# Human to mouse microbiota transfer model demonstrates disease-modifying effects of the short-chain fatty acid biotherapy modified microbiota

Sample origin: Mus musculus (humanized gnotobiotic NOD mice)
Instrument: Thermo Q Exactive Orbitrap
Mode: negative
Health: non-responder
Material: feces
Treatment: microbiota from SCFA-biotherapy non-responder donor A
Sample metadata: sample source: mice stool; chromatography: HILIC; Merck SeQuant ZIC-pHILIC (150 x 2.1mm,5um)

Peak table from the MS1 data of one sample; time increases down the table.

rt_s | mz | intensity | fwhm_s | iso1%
593 | 284.113 | 6.8e5 | 36 | -
593 | 198.041 | 4.4e5 | 18 | -
593 | 271.046 | 3.3e5 | 25 | -
594 | 292.104 | 9.1e5 | 44 | -
594 | 306.058 | 5.5e5 | 15 | -
594 | 181.018 | 5.4e5 | 12 | -
594 | 251.103 | 5.3e5 | 23 | -
594 | 279.039 | 4.3e5 | 11 | -
594 | 284.054 | 2.9e5 | 21 | -
594 | 440.142 | 2.8e5 | 10 | -
594 | 279.110 | 2.5e5 | 14 | -
594 | 122.061 | 2.3e5 | 15 | -
595 | 408.115 | 1.4e6 | 20 | 32
595 | 412.124 | 7.3e5 | 24 | -
595 | 248.058 | 4.3e5 | 27 | -
595 | 305.161 | 4.3e5 | 120 | -
595 | 215.104 | 3.3e5 | 30 | -
595 | 363.119 | 3.0e5 | 15 | -
595 | 156.078 | 2.8e5 | 13 | -
595 | 383.157 | 2.7e5 | 5 | -
595 | 165.023 | 2.4e6 | 33 | -
595 | 285.109 | 1.7e6 | 53 | 17
595 | 349.113 | 4.1e5 | 20 | -
595 | 274.129 | 2.7e5 | 15 | -
595 | 677.495 | 2.7e5 | 5 | -
596 | 174.099 | 2.2e6 | 16 | -
596 | 193.050 | 9.7e5 | 25 | -
596 | 123.045 | 9.3e5 | 15 | -
596 | 218.103 | 6.8e5 | 61 | -
596 | 184.073 | 6.5e5 | 43 | -
596 | 261.134 | 5.1e5 | 167 | -
596 | 243.098 | 3.8e5 | 38 | -
596 | 365.134 | 3.4e5 | 18 | -
596 | 365.196 | 2.9e5 | 12 | -
596 | 376.160 | 2.5e5 | 5 | -
596 | 344.135 | 2.4e5 | 19 | -
597 | 147.030 | 1.8e6 | 14 | -
597 | 275.101 | 1.5e6 | 17 | -
597 | 301.035 | 7.4e5 | 30 | -
597 | 263.023 | 4.5e5 | 14 | -
597 | 270.061 | 4.0e5 | 31 | -
597 | 111.045 | 3.2e5 | 48 | -
597 | 153.019 | 3.1e5 | 4 | -
598 | 122.066 | 1.0e6 | 12 | -
598 | 564.142 | 4.9e5 | 23 | -
598 | 293.114 | 3.8e5 | 12 | -
598 | 237.088 | 3.7e5 | 35 | -
598 | 461.123 | 2.9e5 | 8 | -
598 | 171.041 | 2.5e5 | 9 | -
598 | 90.028 | 2.4e5 | 14 | -
599 | 171.030 | 6.3e5 | 23 | -
599 | 421.161 | 4.5e5 | 13 | -
599 | 413.155 | 3.8e5 | 35 | -
599 | 287.150 | 3.5e5 | 39 | -
599 | 412.055 | 3.0e5 | 7 | -
599 | 366.119 | 2.8e5 | 21 | -
600 | 387.108 | 1.5e6 | 19 | -
600 | 167.035 | 1.3e6 | 17 | -
600 | 265.119 | 8.0e5 | 13 | -
600 | 129.019 | 7.4e5 | 19 | -
600 | 379.150 | 7.1e5 | 25 | -
600 | 347.097 | 2.6e5 | 30 | -
600 | 337.140 | 2.5e5 | 21 | -
600 | 334.060 | 2.4e5 | 26 | -
601 | 206.970 | 4.7e5 | 17 | -
601 | 174.041 | 3.5e5 | 20 | -
601 | 453.101 | 3.5e5 | 16 | -
601 | 391.123 | 2.9e5 | 15 | -
601 | 362.144 | 2.7e5 | 14 | -
602 | 323.077 | 1.7e6 | 29 | 17
602 | 173.082 | 1.1e6 | 41 | -
602 | 318.119 | 2.9e5 | 24 | -
602 | 185.106 | 2.5e5 | 15 | -
603 | 198.077 | 1.8e6 | 20 | -
603 | 201.113 | 1.8e6 | 45 | -
603 | 331.103 | 1.1e6 | 20 | -
603 | 268.997 | 3.8e5 | 12 | -
603 | 388.112 | 3.4e5 | 15 | -
603 | 367.150 | 3.1e5 | 35 | -
603 | 204.981 | 3.0e5 | 7 | -
603 | 465.151 | 2.8e5 | 36 | -
603 | 375.092 | 2.6e5 | 18 | -
604 | 228.979 | 2.3e6 | 15 | -
604 | 659.333 | 5.7e5 | 16 | -
604 | 327.120 | 3.0e5 | 12 | -
604 | 373.113 | 3.0e5 | 24 | -
604 | 325.140 | 2.9e5 | 58 | -
604 | 219.175 | 2.7e5 | 46 | -
604 | 383.156 | 2.7e5 | 15 | -
605 | 563.140 | 1.7e6 | 26 | -
605 | 268.971 | 4.1e5 | 18 | -
605 | 162.056 | 3.3e5 | 21 | -
605 | 283.118 | 2.7e5 | 20 | -
605 | 87.045 | 2.6e5 | 25 | -
605 | 381.130 | 2.6e5 | 24 | -
605 | 402.139 | 2.3e5 | 9 | -
605 | 207.013 | 5.7e5 | 15 | -
605 | 100.053 | 4.0e5 | 46 | -
605 | 273.134 | 3.7e5 | 20 | -
605 | 339.156 | 2.3e5 | 10 | -
606 | 206.977 | 9.3e5 | 14 | -
606 | 513.091 | 3.7e5 | 11 | -
606 | 483.235 | 2.8e5 | 16 | -
606 | 354.059 | 2.7e5 | 15 | -
606 | 429.103 | 2.6e5 | 12 | -
606 | 331.120 | 2.5e5 | 13 | -
606 | 174.056 | 2.4e5 | 15 | -
607 | 149.072 | 7.9e5 | 15 | -
607 | 339.119 | 3.5e5 | 52 | -
607 | 472.146 | 2.8e5 | 4 | -
607 | 239.103 | 2.5e5 | 17 | -
608 | 347.124 | 4.4e5 | 26 | -
608 | 276.073 | 3.9e5 | 24 | -
608 | 311.125 | 3.4e5 | 38 | -
608 | 389.108 | 2.9e5 | 20 | -
609 | 279.097 | 4.0e5 | 24 | -
609 | 269.102 | 2.5e5 | 35 | -
609 | 301.056 | 2.4e5 | 9 | -
610 | 158.046 | 1.0e6 | 33 | -
610 | 141.019 | 8.9e5 | 15 | -
610 | 157.013 | 5.4e5 | 16 | -
610 | 321.082 | 5.1e5 | 46 | -
610 | 244.118 | 3.5e5 | 52 | -
610 | 257.114 | 3.3e5 | 37 | -
610 | 222.099 | 2.6e5 | 17 | -
610 | 217.083 | 2.5e5 | 8 | -
611 | 181.050 | 9.5e5 | 18 | -
611 | 237.040 | 3.5e5 | 24 | -
612 | 112.052 | 4.4e5 | 15 | -
612 | 303.121 | 2.6e5 | 12 | -
613 | 87.009 | 5.3e5 | 16 | -
613 | 126.056 | 4.7e5 | 23 | -
613 | 194.082 | 2.8e5 | 15 | -
613 | 195.066 | 2.8e5 | 25 | -
614 | 177.040 | 2.2e6 | 24 | -
614 | 220.073 | 1.6e6 | 29 | -
614 | 230.066 | 9.5e5 | 39 | -
614 | 212.032 | 9.3e5 | 28 | -
614 | 399.178 | 3.8e5 | 14 | -
614 | 400.125 | 3.5e5 | 32 | -
614 | 248.065 | 2.7e5 | 7 | -
614 | 116.035 | 2.5e5 | 25 | -
615 | 228.099 | 1.7e6 | 39 | -
615 | 213.024 | 6.3e5 | 13 | -
615 | 299.124 | 4.2e5 | 27 | -
615 | 349.094 | 3.3e5 | 30 | -
615 | 593.150 | 3.3e5 | 28 | -
615 | 273.182 | 1.6e6 | 15 | 14
615 | 267.018 | 1.4e6 | 29 | -
615 | 288.082 | 9.3e5 | 17 | -
615 | 157.062 | 4.0e5 | 40 | -
615 | 319.103 | 3.9e5 | 28 | -
615 | 539.139 | 3.1e5 | 15 | -
615 | 177.067 | 2.7e5 | 16 | -
615 | 433.113 | 2.7e5 | 16 | -
615 | 392.121 | 2.6e5 | 15 | -
616 | 196.073 | 1.3e6 | 27 | -
616 | 290.124 | 4.7e5 | 74 | -
616 | 283.065 | 2.7e5 | 13 | -
616 | 332.098 | 2.5e5 | 38 | -
617 | 472.145 | 2.7e5 | 14 | -
617 | 222.041 | 2.5e5 | 9 | -
617 | 360.128 | 2.4e5 | 14 | -
618 | 237.098 | 2.0e6 | 51 | -
618 | 149.082 | 1.1e6 | 15 | -
618 | 110.036 | 6.1e5 | 15 | -
618 | 159.066 | 2.8e5 | 37 | -
618 | 197.082 | 2.8e5 | 28 | -
618 | 187.025 | 2.5e5 | 12 | -
619 | 173.057 | 2.4e6 | 24 | -
619 | 326.109 | 4.4e5 | 22 | -
619 | 153.039 | 3.3e5 | 28 | -
619 | 270.073 | 2.6e5 | 13 | -
619 | 266.089 | 2.5e5 | 15 | -
620 | 201.040 | 2.1e6 | 24 | -
620 | 245.030 | 3.6e5 | 13 | -
620 | 210.088 | 3.0e5 | 20 | -
620 | 261.047 | 2.6e5 | 15 | -
620 | 353.134 | 2.6e5 | 17 | -
621 | 181.037 | 1.8e6 | 16 | -
621 | 87.008 | 5.7e5 | 8 | -
621 | 155.083 | 2.5e5 | 14 | -
622 | 176.046 | 5.5e5 | 16 | -
622 | 231.124 | 2.9e5 | 16 | -
623 | 271.082 | 2.1e6 | 33 | -
623 | 307.130 | 1.3e6 | 15 | -
623 | 263.077 | 1.2e6 | 143 | -
623 | 307.082 | 1.0e6 | 38 | -
623 | 262.072 | 5.1e5 | 24 | -
623 | 246.989 | 3.4e5 | 25 | -
623 | 405.139 | 3.1e5 | 16 | -
623 | 378.119 | 3.0e5 | 5 | -
623 | 318.119 | 2.9e5 | 18 | -
623 | 291.018 | 2.8e5 | 12 | -
623 | 391.170 | 2.5e5 | 13 | -
624 | 284.044 | 8.3e5 | 21 | -
624 | 514.325 | 3.7e5 | 114 | -
624 | 251.023 | 3.5e5 | 17 | -
624 | 377.107 | 3.2e5 | 21 | -
624 | 402.140 | 2.9e5 | 16 | -
624 | 294.084 | 2.4e5 | 22 | -
624 | 265.093 | 8.5e5 | 47 | -
624 | 320.077 | 7.0e5 | 21 | -
624 | 384.129 | 3.3e5 | 41 | -
624 | 215.067 | 3.3e5 | 45 | -
624 | 317.125 | 3.2e5 | 5 | -
624 | 289.166 | 3.2e5 | 16 | -
624 | 677.341 | 3.0e5 | 20 | -
624 | 144.067 | 2.5e5 | 10 | -
625 | 134.049 | 7.5e5 | 26 | -
625 | 273.097 | 5.4e5 | 43 | -
625 | 230.114 | 3.8e5 | 59 | -
625 | 487.304 | 2.9e5 | 53 | -
626 | 297.061 | 8.9e5 | 20 | -
626 | 277.039 | 7.5e5 | 14 | -
626 | 224.984 | 4.9e5 | 16 | -
626 | 327.131 | 4.9e5 | 27 | -
626 | 292.081 | 4.7e5 | 40 | -
626 | 225.038 | 3.5e5 | 24 | -
626 | 327.093 | 3.2e5 | 9 | -
626 | 253.131 | 3.1e5 | 15 | -
626 | 339.155 | 2.7e5 | 21 | -
626 | 381.166 | 2.3e5 | 11 | -
627 | 214.072 | 2.0e6 | 34 | -
627 | 218.112 | 5.3e5 | 27 | -
627 | 298.112 | 5.1e5 | 17 | -
627 | 152.036 | 3.9e5 | 11 | -
627 | 277.129 | 3.9e5 | 26 | -
627 | 129.039 | 3.3e5 | 26 | -
627 | 282.062 | 2.5e5 | 13 | -
627 | 111.045 | 2.5e5 | 16 | -
627 | 353.135 | 2.4e5 | 10 | -
628 | 131.091 | 9.5e5 | 16 | -
628 | 595.129 | 7.0e5 | 18 | 35
628 | 263.023 | 5.2e5 | 15 | -
629 | 321.109 | 6.0e5 | 14 | -
629 | 186.041 | 4.4e5 | 21 | -
629 | 287.102 | 3.2e5 | 12 | -
629 | 159.535 | 2.8e5 | 12 | -
629 | 440.142 | 2.6e5 | 15 | -
630 | 204.051 | 8.6e5 | 32 | -
630 | 155.035 | 8.0e5 | 23 | -
630 | 191.020 | 3.7e5 | 31 | -
630 | 258.146 | 3.6e5 | 17 | -
630 | 406.134 | 3.5e5 | 16 | -
630 | 216.060 | 2.7e5 | 17 | -
631 | 202.072 | 1.9e6 | 44 | -
631 | 396.189 | 1.5e6 | 17 | 20
631 | 250.072 | 4.6e5 | 16 | -
631 | 249.088 | 4.1e5 | 13 | -
631 | 346.114 | 4.0e5 | 50 | -
631 | 399.151 | 3.9e5 | 22 | -
631 | 347.097 | 2.6e5 | 15 | -
631 | 151.026 | 2.6e5 | 6 | -
632 | 364.151 | 2.3e6 | 15 | 24
632 | 152.002 | 2.1e6 | 15 | -
632 | 313.152 | 1.9e6 | 16 | -
632 | 180.044 | 8.2e5 | 19 | -
632 | 307.050 | 5.7e5 | 12 | -
632 | 245.078 | 4.5e5 | 22 | -
632 | 368.146 | 4.3e5 | 31 | -
632 | 391.123 | 3.8e5 | 34 | -
632 | 429.198 | 3.3e5 | 42 | -
632 | 296.077 | 2.8e5 | 11 | -
632 | 450.161 | 2.7e5 | 15 | -
632 | 427.128 | 2.6e5 | 21 | -
632 | 361.094 | 2.6e5 | 6 | -
632 | 227.103 | 2.4e5 | 24 | -
633 | 478.113 | 7.5e5 | 16 | -
633 | 87.009 | 7.2e5 | 23 | -
633 | 315.094 | 3.7e5 | 20 | -
633 | 234.098 | 3.5e5 | 31 | -
633 | 207.992 | 2.5e5 | 10 | -
634 | 114.020 | 1.4e6 | 14 | -
634 | 201.051 | 7.7e5 | 15 | -
634 | 248.017 | 6.8e5 | 15 | -
634 | 172.025 | 5.5e5 | 19 | -
634 | 362.117 | 5.1e5 | 17 | -
634 | 348.129 | 4.8e5 | 22 | -
634 | 416.166 | 2.9e5 | 6 | -
634 | 345.080 | 1.4e6 | 19 | -
634 | 370.060 | 1.2e6 | 18 | -
634 | 127.040 | 1.0e6 | 45 | -
634 | 181.572 | 9.0e5 | 11 | -
634 | 229.108 | 6.7e5 | 13 | -
634 | 430.135 | 3.2e5 | 51 | -
634 | 447.216 | 3.1e5 | 5 | -
634 | 320.125 | 2.9e5 | 7 | -
635 | 161.034 | 1.0e6 | 16 | -
635 | 227.039 | 8.4e5 | 17 | -
635 | 403.124 | 7.9e5 | 39 | -
635 | 329.135 | 4.6e5 | 18 | -
635 | 199.098 | 4.3e5 | 77 | -
635 | 209.103 | 2.9e5 | 5 | -
635 | 184.073 | 2.4e5 | 5 | -
636 | 180.052 | 3.8e5 | 15 | -
636 | 117.019 | 3.2e5 | 45 | -
636 | 411.138 | 2.9e5 | 18 | -
636 | 366.104 | 2.7e5 | 12 | -
636 | 393.129 | 2.4e5 | 10 | -
637 | 248.113 | 6.1e5 | 9 | -
637 | 121.041 | 5.8e5 | 18 | -
637 | 245.114 | 4.2e5 | 34 | -
637 | 355.150 | 3.3e5 | 6 | -
638 | 243.018 | 9.6e5 | 38 | -
638 | 376.161 | 7.5e5 | 29 | -
638 | 227.066 | 3.0e5 | 13 | -
639 | 237.061 | 2.1e6 | 13 | -
639 | 243.124 | 1.4e6 | 14 | 18
639 | 162.077 | 9.4e5 | 20 | -
639 | 167.002 | 4.5e5 | 15 | -
639 | 333.028 | 3.2e5 | 15 | -
639 | 322.114 | 3.1e5 | 15 | -
639 | 99.045 | 2.9e5 | 41 | -
639 | 241.120 | 2.9e5 | 6 | -
639 | 171.030 | 2.8e5 | 11 | -
640 | 149.045 | 1.9e6 | 23 | -
640 | 182.046 | 1.5e6 | 38 | -
640 | 185.057 | 9.1e5 | 28 | -
640 | 221.012 | 8.2e5 | 11 | -
640 | 410.131 | 4.5e5 | 33 | -
640 | 333.130 | 4.2e5 | 14 | -
640 | 346.162 | 4.0e5 | 16 | -
641 | 238.072 | 2.3e6 | 18 | -
641 | 173.093 | 5.2e5 | 12 | -
641 | 228.932 | 4.5e5 | 30 | -
641 | 197.093 | 3.9e5 | 15 | -
641 | 283.067 | 3.5e5 | 5 | -
641 | 364.126 | 3.0e5 | 13 | -
641 | 87.045 | 2.4e5 | 12 | -
642 | 530.151 | 1.1e6 | 14 | -
642 | 432.060 | 6.9e5 | 15 | -
642 | 227.041 | 6.2e5 | 5 | -
642 | 162.049 | 5.0e5 | 10 | -
642 | 314.088 | 4.4e5 | 10 | -
642 | 108.050 | 3.9e5 | 24 | -
643 | 180.981 | 1.6e6 | 15 | -
643 | 303.072 | 1.3e6 | 25 | -
643 | 205.035 | 8.8e5 | 24 | -
643 | 165.066 | 7.7e5 | 24 | -
643 | 164.002 | 6.0e5 | 8 | -
643 | 162.063 | 4.2e5 | 5 | -
643 | 247.045 | 3.9e5 | 14 | -
644 | 166.054 | 1.5e6 | 220 | -
644 | 306.120 | 1.1e6 | 33 | -
644 | 339.072 | 8.4e5 | 20 | -
644 | 184.098 | 8.1e5 | 16 | -
644 | 120.050 | 7.8e5 | 31 | -
644 | 289.141 | 6.1e5 | 7 | -
644 | 365.134 | 5.2e5 | 16 | -
644 | 248.123 | 4.8e5 | 13 | -
644 | 290.124 | 3.7e5 | 9 | -
644 | 206.014 | 2.7e6 | 4 | -
644 | 288.109 | 1.4e6 | 74 | -
644 | 438.103 | 9.5e5 | 16 | -
644 | 155.010 | 6.6e5 | 10 | -
644 | 279.109 | 5.7e5 | 21 | -
645 | 341.147 | 1.8e6 | 18 | -
645 | 206.087 | 1.1e6 | 7 | -
645 | 141.030 | 9.3e5 | 15 | -
645 | 180.066 | 8.5e5 | 14 | -
646 | 151.040 | 1.1e6 | 19 | -
646 | 239.023 | 8.1e5 | 15 | -
646 | 258.061 | 7.6e5 | 34 | -
646 | 142.543 | 7.1e5 | 8 | -
646 | 270.045 | 6.7e5 | 13 | -
646 | 94.030 | 5.4e5 | 17 | -
646 | 132.045 | 5.2e5 | 15 | -
647 | 192.998 | 8.2e5 | 15 | -
647 | 123.056 | 7.1e5 | 14 | -
647 | 368.098 | 5.7e5 | 32 | -
648 | 435.080 | 2.6e6 | 12 | 22
648 | 147.031 | 1.7e6 | 33 | -
648 | 389.156 | 1.1e6 | 18 | -
648 | 244.019 | 1.1e6 | 17 | -
648 | 215.083 | 1.1e6 | 15 | -
648 | 457.063 | 9.8e5 | 12 | -
648 | 327.120 | 7.8e5 | 11 | -
648 | 339.092 | 6.8e5 | 18 | -
648 | 295.103 | 6.1e5 | 23 | -
648 | 195.033 | 4.8e5 | 19 | -
648 | 123.045 | 4.7e5 | 19 | -
648 | 140.049 | 4.7e5 | 15 | -
649 | 94.981 | 2.2e6 | 300 | -
649 | 476.119 | 1.2e6 | 12 | -
649 | 398.054 | 1.1e6 | 13 | -
649 | 169.050 | 1.0e6 | 18 | -
649 | 215.092 | 9.4e5 | 62 | -
649 | 496.108 | 8.7e5 | 9 | -
649 | 145.050 | 6.8e5 | 37 | -
649 | 318.083 | 6.5e5 | 15 | -
649 | 197.056 | 5.6e5 | 20 | -
649 | 105.019 | 3.6e5 | 24 | -
650 | 308.081 | 1.3e6 | 12 | -
650 | 250.010 | 8.9e5 | 15 | -
650 | 293.114 | 8.0e5 | 19 | -
650 | 144.045 | 7.4e5 | 14 | -
650 | 428.119 | 7.2e5 | 14 | -
650 | 434.075 | 7.0e5 | 11 | -
650 | 289.141 | 6.4e5 | 8 | -
